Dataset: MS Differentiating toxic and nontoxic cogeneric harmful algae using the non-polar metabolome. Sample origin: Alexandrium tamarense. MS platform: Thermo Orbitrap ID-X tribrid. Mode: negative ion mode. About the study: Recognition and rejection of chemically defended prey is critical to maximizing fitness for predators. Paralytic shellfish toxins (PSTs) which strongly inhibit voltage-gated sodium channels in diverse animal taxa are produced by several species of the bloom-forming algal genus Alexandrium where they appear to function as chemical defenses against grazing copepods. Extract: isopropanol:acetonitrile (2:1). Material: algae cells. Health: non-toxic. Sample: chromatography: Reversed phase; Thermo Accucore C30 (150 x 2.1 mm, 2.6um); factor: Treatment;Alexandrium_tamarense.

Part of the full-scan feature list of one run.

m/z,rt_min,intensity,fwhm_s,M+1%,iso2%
640.331,0.98,2.6e5,6,31,-
739.334,0.98,2.4e5,13,-,-
340.140,0.98,2.0e5,10,-,-
739.370,0.98,2.0e5,18,-,-
285.117,0.98,1.5e5,6,-,-
1115.715,0.98,1.4e5,6,-,-
1528.035,0.98,1.3e5,6,-,-
571.275,0.99,4.6e5,12,-,-
526.340,0.99,2.7e5,7,34,-
249.153,0.99,2.6e5,6,-,-
235.134,0.99,2.3e5,8,-,-
659.322,0.99,1.9e5,13,42,-
501.196,0.99,1.7e5,11,-,-
701.174,0.99,1.7e5,12,-,-
433.208,0.99,1.6e5,6,-,-
589.286,0.99,1.4e5,9,-,-
307.192,0.99,1.3e5,12,-,-
589.334,0.99,1.1e5,4,-,-
572.344,1.00,5.2e5,7,31,-
710.363,1.00,2.9e5,16,23,-
719.406,1.00,2.8e5,8,70,-
685.426,1.00,2.7e5,12,44,-
305.176,1.00,1.9e5,10,-,-
311.187,1.00,1.5e5,7,-,-
462.964,1.01,5.1e5,9,-,-
632.365,1.01,4.1e5,11,-,-
684.433,1.01,3.8e5,11,22,-
159.975,1.01,2.8e5,20,-,-
573.291,1.01,2.6e5,8,-,-
708.347,1.01,2.5e5,23,-,-
282.135,1.01,2.1e5,7,-,-
323.150,1.01,2.0e5,17,-,-
705.328,1.01,2.0e5,7,34,-
1093.763,1.01,1.8e5,11,59,-
740.373,1.01,1.3e5,13,68,-
469.030,1.01,1.2e5,4,-,-
374.154,1.01,1.1e5,9,-,-
418.974,1.02,2.9e5,9,-,-
464.287,1.02,1.3e5,6,-,-
483.133,1.02,1.2e5,3,-,-
677.369,1.02,1.2e5,12,63,-
723.339,1.02,4.2e5,19,-,-
566.188,1.02,1.9e5,7,-,-
807.436,1.02,1.5e5,7,45,-
168.836,1.02,1.5e5,26,-,-
333.171,1.02,1.4e5,14,-,-
437.143,1.04,3.1e5,6,-,-
638.354,1.04,2.7e5,13,-,-
437.201,1.04,1.5e5,11,-,-
193.087,1.04,1.5e5,9,-,-
156.981,1.04,1.1e5,20,-,-
452.212,1.04,1.1e5,7,-,-
622.359,1.05,3.5e5,11,36,-
1009.705,1.05,1.9e5,5,61,-
1079.747,1.05,1.8e5,15,-,-
309.171,1.05,1.7e5,14,-,-
257.155,1.05,1.6e5,7,-,-
747.469,1.05,1.1e5,10,-,-
301.145,1.05,1.0e5,15,-,-
375.217,1.06,1.6e5,14,-,-
629.152,1.06,1.2e5,12,58,-
702.177,1.06,9.7e4,11,-,-
180.066,1.06,9.6e4,5,-,-
297.125,1.07,3.2e5,7,-,-
351.181,1.07,3.1e5,8,-,-
724.342,1.07,2.2e5,16,-,-
717.169,1.07,2.0e5,15,-,-
437.222,1.07,1.0e5,7,-,-
435.206,1.07,9.9e4,9,-,-
407.169,1.08,1.9e5,7,-,-
420.250,1.08,1.7e5,7,25,-
1103.679,1.08,1.6e5,12,-,-
534.229,1.09,2.7e5,8,-,-
387.286,1.09,2.6e5,7,26,-
173.926,1.09,1.8e5,21,-,-
341.152,1.09,1.1e5,8,-,-
639.358,1.09,1.1e5,12,-,-
236.106,1.11,1.9e5,7,-,-
493.318,1.11,1.6e5,9,22,-
657.280,1.11,1.2e5,11,60,-
655.148,1.11,1.1e5,7,-,-
707.344,1.12,5.2e5,21,-,-
174.956,1.12,2.7e5,37,-,-
295.137,1.12,1.6e5,8,-,-
172.830,1.12,1.6e5,19,-,-
441.151,1.12,1.2e5,13,-,-
807.490,1.12,9.9e4,13,47,-
468.971,1.13,1.4e5,11,-,-
529.258,1.13,1.3e5,11,-,-
512.961,1.14,4.6e5,12,-,-
781.287,1.14,1.4e5,11,-,-
239.129,1.14,9.6e4,8,-,-
309.207,1.14,5.3e5,10,19,-
821.321,1.14,9.6e4,20,-,-
309.153,1.15,3.3e5,18,-,-
267.114,1.15,2.0e5,7,-,-
525.239,1.15,1.2e5,9,-,-
500.176,1.15,1.1e5,6,-,-
423.152,1.15,1.1e5,8,-,-
605.138,1.15,1.1e5,13,34,67
337.238,1.15,9.6e4,12,-,-
391.001,1.16,1.0e5,17,-,-
242.083,1.17,2.1e5,7,-,-
283.138,1.17,1.8e5,9,-,-
303.160,1.17,1.4e5,13,-,-
1069.700,1.17,1.2e5,14,91,-
499.172,1.18,4.4e5,8,-,-
421.155,1.18,3.4e5,8,22,-
441.192,1.18,1.9e5,11,20,-
357.207,1.18,1.1e5,15,-,-
553.323,1.18,1.1e5,8,-,-
403.213,1.18,9.9e4,18,-,-
574.038,1.19,1.1e5,6,-,-
707.305,1.20,5.1e5,7,38,-
345.183,1.21,3.3e5,9,19,34
263.166,1.21,2.2e5,7,24,-
399.158,1.21,1.6e5,8,-,-
289.181,1.21,1.4e5,11,-,-
459.203,1.21,1.3e5,9,-,-
831.312,1.21,9.6e4,8,63,-
249.150,1.22,2.6e5,8,17,-
785.322,1.22,2.2e5,7,46,-
339.217,1.22,1.7e5,11,-,-
341.233,1.22,9.7e4,11,-,-
1127.724,1.23,4.7e5,9,-,-
552.319,1.23,3.0e5,9,-,-
395.199,1.23,1.6e5,21,25,-
421.223,1.23,1.4e5,10,-,-
477.175,1.23,1.4e5,8,-,-
709.302,1.23,1.4e5,7,-,-
194.082,1.23,1.0e5,8,-,-
723.375,1.24,4.9e5,23,-,-
671.328,1.24,2.6e5,8,32,-
313.239,1.24,1.5e5,14,-,-
1082.721,1.24,1.3e5,4,56,-
760.219,1.24,1.2e5,12,-,-
363.181,1.24,1.1e5,9,-,-
416.162,1.24,9.8e4,6,-,-
325.202,1.25,1.4e5,11,-,-
461.219,1.25,1.0e5,11,-,-
969.489,1.26,1.3e5,6,57,-
1391.686,1.26,1.3e5,4,100,-
299.149,1.26,3.2e5,4,-,-
701.156,1.26,1.0e5,13,59,-
509.332,1.26,1.0e5,7,-,-
208.098,1.27,6.4e5,7,-,-
518.968,1.27,1.5e5,13,-,-
767.401,1.27,1.1e5,12,-,-
386.101,1.27,9.7e4,8,-,-
711.318,1.28,4.1e5,8,34,-
724.378,1.28,2.8e5,17,-,-
759.216,1.28,2.6e5,12,-,-
849.308,1.28,1.3e5,8,-,-
799.376,1.28,1.2e5,9,59,-
392.161,1.28,1.1e5,6,-,-
311.223,1.29,1.6e5,14,-,-
360.275,1.29,1.3e5,8,-,-
837.353,1.29,1.1e5,12,-,-
939.499,1.30,3.1e5,6,46,-
833.328,1.30,3.0e5,8,-,-
776.267,1.30,1.5e5,6,-,-
277.185,1.30,1.1e5,10,-,-
733.146,1.30,1.0e5,14,-,-
699.341,1.30,9.6e4,7,33,-
1067.702,1.31,4.6e5,8,66,30
787.325,1.31,1.9e5,8,-,-
299.160,1.31,1.5e5,8,-,-
492.319,1.31,1.5e5,6,-,-
736.340,1.31,1.5e5,8,40,-
365.197,1.31,1.2e5,7,-,-
855.312,1.31,1.0e5,6,-,-
1393.702,1.32,4.4e5,7,84,38
1115.705,1.32,2.8e5,9,81,34
409.179,1.32,9.7e4,8,-,-
971.505,1.33,5.9e5,7,68,21
554.333,1.33,3.1e5,9,35,-
293.140,1.33,2.1e5,7,-,-
834.331,1.33,1.9e5,7,-,-
1347.696,1.33,1.3e5,8,105,38
1365.862,1.33,1.0e5,4,64,43
450.240,1.34,2.4e5,10,36,-
239.068,1.34,1.8e5,7,-,-
353.233,1.34,1.6e5,8,-,-
367.191,1.35,2.7e5,10,32,-
775.431,1.35,2.2e5,6,55,-
359.222,1.36,2.3e5,13,-,-
939.512,1.36,1.4e5,4,-,-
1151.632,1.36,1.4e5,7,82,-
551.153,1.36,1.1e5,4,-,-
531.282,1.36,1.0e5,6,-,-
1053.492,1.36,1.0e5,4,69,-
1229.633,1.37,2.8e5,3,56,-
543.282,1.38,2.2e5,7,-,-
373.202,1.38,2.1e5,10,26,-
1057.469,1.38,1.1e5,4,58,-
610.287,1.38,1.1e5,3,-,-
699.195,1.38,9.7e4,8,-,-
493.227,1.38,1.7e5,12,49,-
1013.454,1.38,1.6e5,6,50,-
277.145,1.38,9.8e4,7,-,-
